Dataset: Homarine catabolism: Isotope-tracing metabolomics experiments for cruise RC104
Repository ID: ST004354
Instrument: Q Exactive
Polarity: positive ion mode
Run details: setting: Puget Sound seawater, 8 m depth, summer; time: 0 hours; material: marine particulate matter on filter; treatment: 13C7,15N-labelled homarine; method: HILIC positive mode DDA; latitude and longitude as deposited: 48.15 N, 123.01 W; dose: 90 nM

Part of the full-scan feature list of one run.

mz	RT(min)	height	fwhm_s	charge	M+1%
115.0601	11.53	2.1e4	11	-	-
216.0963	11.53	2.0e4	88	-	-
123.0149	11.53	1.5e4	35	-	-
186.0359	11.53	1.3e4	55	-	-
650.8831	11.53	1.1e4	10	-	-
75.0941	11.53	9.4e3	15	-	-
217.0886	11.55	3.4e4	5	-	-
138.0274	11.55	3.4e4	197	-	-
179.0539	11.55	2.5e4	58	-	-
282.1181	11.55	1.8e4	16	-	-
350.0167	11.55	1.2e4	43	-	-
201.0012	11.55	1.2e4	40	-	-
187.1076	11.55	9.0e3	23	-	-
197.9948	11.55	8.8e3	11	-	-
241.9987	11.55	8.3e3	20	-	-
227.0248	11.55	7.1e3	8	-	-
202.1073	11.57	4.5e4	19	-	-
118.0351	11.57	3.4e4	33	-	-
84.0579	11.57	2.5e4	95	-	-
73.0784	11.57	8.1e3	7	-	-
627.9105	11.57	7.9e3	9	-	-
352.2590	11.57	7.8e3	15	-	-
123.0654	11.59	1.7e4	32	-	-
254.9987	11.59	1.5e4	77	-	-
101.0281	11.59	9.1e3	16	-	-
102.1281	11.62	4.4e4	424	-	-
163.0327	11.62	4.1e4	193	1	17
275.1235	11.62	3.7e4	13	-	-
158.9860	11.62	2.2e4	58	-	-
106.0379	11.62	1.5e4	143	-	-
416.9776	11.62	1.4e4	58	-	-
315.0037	11.64	1.4e4	73	-	-
418.9516	11.64	1.3e4	43	-	-
215.0874	11.64	1.1e4	19	-	-
456.9577	11.64	1.1e4	29	-	-
345.9414	11.64	1.0e4	15	-	-
669.8656	11.64	8.9e3	15	-	-
200.0421	11.66	4.5e4	192	-	-
204.1230	11.66	3.5e4	26	-	-
438.9974	11.66	2.7e4	60	-	-
140.0470	11.66	1.3e4	13	-	-
275.0710	11.66	1.1e4	8	-	-
169.0471	11.66	9.6e3	15	-	-
384.4025	11.66	9.0e3	33	-	-
290.2686	11.66	8.1e3	22	-	-
65.0267	11.66	8.0e3	15	-	-
101.0349	11.66	7.7e3	11	-	-
83.5364	11.68	2.5e4	57	-	-
497.9182	11.68	1.3e4	41	-	-
152.0932	11.68	1.1e4	21	-	-
88.1126	11.68	8.8e3	18	-	-
142.1226	11.68	8.8e3	20	-	-
304.2478	11.68	8.5e3	11	-	-
123.0585	11.68	7.6e3	18	-	-
542.9400	11.70	2.8e4	75	-	-
210.0722	11.70	2.6e4	15	-	-
171.0763	11.70	2.2e4	14	-	-
164.6117	11.70	1.4e4	29	-	-
71.0691	11.70	1.2e4	28	-	-
135.0666	11.70	1.2e4	9	-	-
216.0052	11.70	1.0e4	29	-	-
324.9679	11.70	1.0e4	10	-	-
603.8935	11.70	9.5e3	21	-	-
436.3417	11.70	8.6e3	10	-	-
175.1229	11.70	7.4e3	12	-	-
95.0495	11.73	2.8e4	12	-	-
123.3943	11.73	2.2e4	16	-	-
503.9110	11.73	1.9e4	32	-	-
243.0163	11.73	1.5e4	127	-	-
184.1081	11.73	1.3e4	14	-	-
286.1129	11.73	1.2e4	15	-	-
316.9951	11.73	1.0e4	16	-	-
112.0620	11.73	9.9e3	43	-	-
115.9643	11.73	9.8e3	17	-	-
99.9877	11.73	8.8e3	18	-	-
101.0713	11.75	3.3e4	29	-	-
496.9170	11.75	2.5e4	57	-	-
99.0407	11.75	2.1e4	62	-	-
127.0866	11.75	1.3e4	104	-	-
273.1266	11.75	8.6e3	15	-	-
398.9672	11.77	2.8e4	72	-	-
148.0734	11.77	2.7e4	16	-	-
712.8788	11.77	1.0e4	18	-	-
184.0750	11.77	9.1e3	7	-	-
482.9371	11.77	8.4e3	10	-	-
75.0941	11.77	8.4e3	14	-	-
98.0717	11.77	8.2e3	17	-	-
183.0785	11.77	7.4e3	34	-	-
158.0964	11.77	6.9e3	14	-	-
501.9133	11.80	2.9e4	189	-	-
215.0891	11.80	2.3e4	17	-	-
173.0921	11.80	2.3e4	16	-	-
74.5311	11.80	1.6e4	93	-	-
99.5315	11.80	1.4e4	38	-	-
650.8827	11.80	1.3e4	32	-	-
353.9808	11.80	1.3e4	13	-	-
642.8871	11.80	1.1e4	34	-	-
216.1230	11.80	1.1e4	14	-	-
131.0469	11.80	1.1e4	15	-	-
242.9955	11.80	1.1e4	25	-	-
